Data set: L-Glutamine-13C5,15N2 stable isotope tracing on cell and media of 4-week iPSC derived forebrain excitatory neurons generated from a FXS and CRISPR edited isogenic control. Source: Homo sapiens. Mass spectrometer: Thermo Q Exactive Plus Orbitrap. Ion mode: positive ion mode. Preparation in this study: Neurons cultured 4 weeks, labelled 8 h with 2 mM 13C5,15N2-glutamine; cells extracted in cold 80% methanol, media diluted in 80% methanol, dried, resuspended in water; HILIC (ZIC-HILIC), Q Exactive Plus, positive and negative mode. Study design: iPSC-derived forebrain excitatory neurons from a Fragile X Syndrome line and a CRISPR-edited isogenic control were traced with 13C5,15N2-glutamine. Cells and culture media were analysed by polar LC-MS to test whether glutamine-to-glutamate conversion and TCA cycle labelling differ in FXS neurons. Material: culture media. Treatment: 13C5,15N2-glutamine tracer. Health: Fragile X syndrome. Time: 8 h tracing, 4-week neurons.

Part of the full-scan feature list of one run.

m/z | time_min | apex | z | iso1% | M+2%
88.076 | 0.10 | 3.9e6 | - | - | -
116.071 | 0.15 | 2.3e6 | - | - | -
88.076 | 0.34 | 4.0e6 | - | - | -
74.097 | 0.34 | 4.0e6 | - | - | -
114.067 | 0.41 | 2.0e6 | - | - | -
130.159 | 0.46 | 2.4e7 | 1 | 0 | -
171.149 | 0.46 | 3.1e6 | - | - | -
114.067 | 0.49 | 1.9e6 | - | - | -
88.076 | 0.70 | 4.0e6 | - | - | -
116.071 | 0.70 | 2.3e6 | - | - | -
114.067 | 0.73 | 2.0e6 | - | - | -
171.149 | 1.34 | 3.0e6 | - | - | -
74.097 | 1.39 | 3.8e6 | - | - | -
116.071 | 1.39 | 2.0e6 | - | - | -
114.067 | 1.39 | 1.9e6 | - | - | -
74.097 | 1.51 | 3.7e6 | - | - | -
171.149 | 1.63 | 3.1e6 | - | - | -
88.076 | 1.70 | 4.1e6 | - | - | -
116.144 | 1.80 | 1.8e6 | 1 | 9 | -
532.355 | 1.87 | 2.9e6 | 1 | 32 | 7
504.324 | 1.89 | 5.9e6 | 1 | 33 | 5
840.574 | 1.89 | 2.1e6 | 1 | 50 | 29
627.535 | 1.89 | 2.0e6 | 1 | 46 | -
812.544 | 1.89 | 1.8e6 | 1 | 50 | -
838.559 | 1.89 | 1.8e6 | 1 | 53 | -
904.591 | 1.89 | 1.3e6 | 1 | 52 | -
487.297 | 1.89 | 1.3e6 | 1 | 35 | -
814.559 | 1.89 | 1.2e6 | 1 | 42 | -
663.454 | 1.92 | 1.9e7 | 1 | 47 | 11
680.480 | 1.92 | 9.2e6 | 1 | 45 | 12
752.558 | 1.92 | 2.8e6 | 1 | 43 | -
750.544 | 1.92 | 2.8e6 | 1 | 46 | -
708.512 | 1.92 | 2.3e6 | 1 | 51 | 11
429.373 | 1.92 | 1.5e6 | - | - | -
778.574 | 1.92 | 1.1e6 | 1 | 44 | -
549.452 | 1.92 | 1.1e6 | 1 | 32 | -
794.568 | 1.92 | 1.0e6 | 1 | 56 | -
768.554 | 1.94 | 3.6e6 | 1 | 48 | -
430.380 | 1.94 | 3.3e6 | 1 | 30 | -
766.537 | 1.94 | 1.9e6 | 1 | 48 | -
724.528 | 1.94 | 1.9e6 | 1 | 42 | 27
836.616 | 1.94 | 1.8e6 | 1 | 41 | -
796.584 | 1.94 | 1.1e6 | 1 | 50 | -
754.573 | 1.94 | 1.1e6 | - | - | -
808.585 | 1.97 | 8.1e6 | 1 | 49 | -
834.600 | 1.97 | 1.3e6 | 1 | 49 | -
760.585 | 1.99 | 6.3e7 | 1 | 45 | 14
758.569 | 1.99 | 3.1e7 | 1 | 46 | -
786.600 | 1.99 | 1.7e7 | 1 | 47 | 29
782.569 | 1.99 | 1.3e7 | 1 | 45 | -
784.584 | 1.99 | 1.1e7 | 1 | 48 | -
810.600 | 1.99 | 8.1e6 | 1 | 49 | -
756.554 | 1.99 | 7.9e6 | 1 | 47 | -
780.554 | 1.99 | 3.7e6 | 1 | 45 | -
812.614 | 1.99 | 3.7e6 | 1 | 49 | -
84.509 | 1.99 | 3.1e6 | - | - | -
746.569 | 1.99 | 2.7e6 | 1 | 42 | -
806.570 | 1.99 | 2.4e6 | 1 | 49 | -
754.537 | 1.99 | 2.1e6 | 1 | 47 | -
576.411 | 1.99 | 2.0e6 | 1 | 28 | -
728.522 | 1.99 | 1.8e6 | 1 | 41 | -
718.538 | 1.99 | 1.6e6 | 1 | 47 | -
84.285 | 1.99 | 1.5e6 | - | - | -
744.553 | 1.99 | 1.5e6 | 1 | 55 | -
84.621 | 1.99 | 1.3e6 | - | - | -
772.585 | 1.99 | 1.1e6 | - | - | -
732.554 | 2.01 | 4.7e7 | 1 | 43 | -
734.569 | 2.01 | 2.0e7 | 1 | 40 | 14
400.306 | 2.01 | 1.3e7 | 1 | 22 | 3
730.538 | 2.01 | 1.3e7 | 1 | 45 | -
444.332 | 2.01 | 1.3e7 | 1 | 23 | 4
488.358 | 2.01 | 7.6e6 | 1 | 31 | 6
393.286 | 2.01 | 6.4e6 | 1 | 23 | -
532.385 | 2.01 | 3.9e6 | 1 | 38 | -
704.523 | 2.01 | 3.5e6 | 1 | 42 | -
81.394 | 2.01 | 2.4e6 | - | - | -
383.279 | 2.01 | 2.4e6 | 1 | 23 | -
184.073 | 2.01 | 2.1e6 | - | - | -
338.342 | 2.01 | 2.1e6 | 1 | 21 | -
746.605 | 2.01 | 1.2e6 | 1 | 55 | -
720.553 | 2.01 | 1.2e6 | 1 | 41 | -
449.312 | 2.01 | 1.1e6 | - | - | -
536.166 | 2.01 | 1.1e6 | 1 | 37 | -
356.279 | 2.04 | 9.1e6 | 1 | 22 | -
706.538 | 2.04 | 8.2e6 | 1 | 40 | 13
376.259 | 2.04 | 3.7e6 | 1 | 26 | -
237.112 | 2.04 | 2.2e6 | - | - | -
227.128 | 2.04 | 1.3e6 | - | - | -
105.070 | 2.06 | 1.1e7 | 1 | 10 | -
267.123 | 2.06 | 8.4e6 | 1 | 15 | -
119.049 | 2.06 | 5.9e6 | 1 | 7 | -
121.065 | 2.06 | 4.7e6 | - | - | -
118.065 | 2.06 | 2.8e6 | - | - | -
400.233 | 2.06 | 1.8e6 | - | - | -
369.170 | 2.06 | 1.7e6 | 1 | 26 | -
132.081 | 2.06 | 1.1e6 | - | - | -
318.191 | 2.06 | 1.1e6 | - | - | -
413.176 | 2.06 | 1.1e6 | - | - | -
387.180 | 2.08 | 7.3e7 | 1 | 23 | 4
404.207 | 2.08 | 2.9e7 | 1 | 23 | 4
432.238 | 2.08 | 1.3e7 | 1 | 28 | 5
91.055 | 2.08 | 2.0e6 | - | - | -
265.107 | 2.08 | 1.7e6 | - | - | -
385.165 | 2.08 | 1.7e6 | 1 | 26 | 24
111.081 | 2.08 | 1.5e6 | - | - | -
281.102 | 2.08 | 1.4e6 | - | - | -
309.148 | 2.08 | 1.1e6 | - | - | -
99.045 | 2.08 | 1.1e6 | - | - | -
219.138 | 2.11 | 1.4e7 | 1 | 15 | -
283.118 | 2.11 | 9.9e6 | 1 | 15 | -
243.183 | 2.11 | 8.1e6 | 2 | 29 | -
403.175 | 2.11 | 4.6e6 | 1 | 32 | -
470.144 | 2.11 | 2.5e6 | 1 | 19 | -
420.202 | 2.11 | 2.4e6 | 1 | 25 | -
448.233 | 2.11 | 2.3e6 | 1 | 24 | -
402.249 | 2.11 | 2.1e6 | 1 | 23 | -
177.091 | 2.11 | 1.8e6 | - | - | -
165.091 | 2.11 | 1.8e6 | - | - | -
121.101 | 2.11 | 1.7e6 | - | - | -
327.159 | 2.11 | 1.5e6 | - | - | -
109.102 | 2.11 | 1.5e6 | - | - | -
95.086 | 2.11 | 1.4e6 | - | - | -
113.060 | 2.11 | 1.4e6 | - | - | -
123.117 | 2.11 | 1.3e6 | - | - | -
195.138 | 2.11 | 1.3e6 | - | - | -
316.212 | 2.13 | 1.3e7 | 1 | 16 | -
328.233 | 2.13 | 1.1e7 | 1 | 15 | -
703.575 | 2.13 | 4.6e6 | 1 | 46 | 17
228.196 | 2.13 | 3.0e6 | 1 | 16 | -
255.159 | 2.13 | 2.5e6 | - | - | -
269.138 | 2.13 | 1.9e6 | - | - | -
419.170 | 2.13 | 1.5e6 | 1 | 28 | -
344.186 | 2.13 | 1.3e6 | 1 | 36 | -
211.133 | 2.13 | 1.3e6 | - | - | -
274.165 | 2.13 | 1.2e6 | - | - | -
320.207 | 2.13 | 1.1e6 | - | - | -
137.096 | 2.13 | 1.1e6 | - | - | -
240.181 | 2.16 | 6.4e8 | 1 | 11 | 1
284.207 | 2.16 | 5.5e8 | 1 | 13 | 2
223.154 | 2.16 | 1.5e8 | 1 | 10 | 1
103.076 | 2.16 | 4.0e7 | 1 | 6 | -
267.180 | 2.16 | 3.6e7 | 1 | 12 | 2
147.102 | 2.16 | 1.8e7 | 1 | 7 | -
268.212 | 2.16 | 1.5e7 | 1 | 12 | -
312.238 | 2.16 | 5.4e6 | - | - | -
254.160 | 2.16 | 3.5e6 | - | - | -
298.186 | 2.16 | 2.7e6 | - | - | -
241.178 | 2.16 | 2.2e6 | - | - | -
401.159 | 2.16 | 2.2e6 | 1 | 27 | -
191.128 | 2.16 | 2.0e6 | - | - | -
285.204 | 2.16 | 1.5e6 | - | - | -
289.162 | 2.16 | 1.1e6 | - | - | -
241.165 | 2.18 | 1.2e6 | - | - | -
160.043 | 2.23 | 1.7e7 | 1 | 7 | 4
335.106 | 2.23 | 1.4e7 | 1 | 17 | 4
176.071 | 2.23 | 9.2e6 | 1 | 12 | -
123.081 | 2.23 | 5.2e6 | 1 | 10 | -
380.164 | 2.23 | 3.5e6 | 1 | 22 | -
217.122 | 2.23 | 2.5e6 | 1 | 18 | -
114.038 | 2.23 | 1.4e6 | - | - | -
522.356 | 2.23 | 1.2e6 | 1 | 23 | -
336.202 | 2.23 | 1.1e6 | - | - | -
524.372 | 2.23 | 1.0e6 | - | - | -
161.096 | 2.25 | 3.7e6 | 1 | 14 | -
97.065 | 2.25 | 2.5e6 | - | - | -
179.107 | 2.25 | 2.0e6 | - | - | -
115.076 | 2.25 | 1.3e6 | - | - | -
159.117 | 2.25 | 1.1e6 | - | - | -
253.165 | 2.27 | 1.3e7 | 1 | 14 | -
270.191 | 2.27 | 1.3e7 | 1 | 11 | -
177.128 | 2.27 | 7.5e6 | 1 | 13 | 9
496.340 | 2.27 | 4.4e6 | 1 | 22 | -
520.334 | 2.27 | 1.1e6 | - | - | -
169.086 | 2.27 | 1.1e6 | - | - | -
244.191 | 2.32 | 3.5e6 | 1 | 14 | -
130.086 | 2.32 | 2.3e6 | - | - | -
476.307 | 2.32 | 1.6e6 | 1 | 28 | -
209.139 | 2.35 | 1.5e8 | 1 | 10 | 1
226.165 | 2.35 | 2.8e7 | 1 | 10 | 1
226.180 | 2.35 | 7.1e6 | 1 | 13 | -
254.196 | 2.35 | 3.1e6 | 1 | 14 | -
388.254 | 2.35 | 2.8e6 | 1 | 20 | -
432.280 | 2.35 | 2.5e6 | 1 | 22 | -
177.112 | 2.35 | 1.9e6 | - | - | -
174.113 | 2.35 | 1.5e6 | - | - | -
89.060 | 2.37 | 3.4e6 | - | - | -
731.606 | 2.37 | 2.5e6 | 1 | 48 | -
343.296 | 2.37 | 1.7e6 | 1 | 20 | -
133.086 | 2.39 | 5.2e6 | 1 | 7 | -
344.228 | 2.39 | 2.7e6 | - | - | -
156.138 | 2.39 | 1.5e6 | 1 | 12 | -
165.112 | 2.42 | 5.7e7 | 1 | 7 | 1
182.139 | 2.42 | 1.0e7 | 1 | 9 | -
300.202 | 2.42 | 3.1e6 | 1 | 11 | -
283.175 | 2.42 | 2.3e6 | - | - | -
558.249 | 2.42 | 1.7e6 | 1 | 40 | -
302.196 | 2.44 | 8.4e6 | 1 | 14 | -
239.149 | 2.44 | 5.4e6 | - | - | -
192.160 | 2.44 | 4.0e6 | 1 | 8 | -
149.096 | 2.44 | 1.9e6 | - | - | -
